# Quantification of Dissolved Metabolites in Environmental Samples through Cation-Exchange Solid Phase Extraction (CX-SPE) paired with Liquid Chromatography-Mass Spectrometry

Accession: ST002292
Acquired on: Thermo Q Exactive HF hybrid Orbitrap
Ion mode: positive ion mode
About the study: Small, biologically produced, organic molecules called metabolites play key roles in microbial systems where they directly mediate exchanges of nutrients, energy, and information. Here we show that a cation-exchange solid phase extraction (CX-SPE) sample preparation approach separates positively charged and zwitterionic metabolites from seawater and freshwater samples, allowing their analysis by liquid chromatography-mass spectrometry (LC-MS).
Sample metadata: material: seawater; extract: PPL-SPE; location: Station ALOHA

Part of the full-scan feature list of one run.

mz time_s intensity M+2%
94.066 5 3.6e5 -
144.138 5 3.6e5 -
114.055 5 3.4e5 -
103.051 5 3.3e5 -
111.067 5 3.3e5 -
110.061 5 3.1e5 -
102.055 5 3.0e5 -
226.053 5 2.8e5 -
116.071 5 2.6e5 -
128.071 5 2.5e5 -
101.035 5 2.3e5 -
144.102 5 2.2e5 -
232.119 5 2.1e5 -
84.056 6 3.8e7 -
123.079 6 8.9e6 -
124.087 6 6.8e6 -
126.066 6 4.8e6 -
81.045 6 3.4e6 -
98.072 6 3.4e6 -
60.045 6 2.5e6 -
99.056 6 2.2e6 -
137.082 6 2.2e6 -
120.056 6 2.0e6 -
107.061 6 1.8e6 -
125.082 6 1.6e6 -
112.051 6 1.2e6 -
99.080 6 1.1e6 -
77.039 6 9.9e5 -
100.040 6 8.6e5 -
111.080 6 8.3e5 -
74.061 6 8.3e5 -
149.082 6 7.7e5 -
96.056 6 7.3e5 -
153.090 6 4.6e5 -
71.061 6 4.1e5 -
69.045 6 3.9e5 -
135.079 6 3.4e5 -
105.045 6 3.4e5 -
72.045 6 3.0e5 -
76.040 6 2.4e5 -
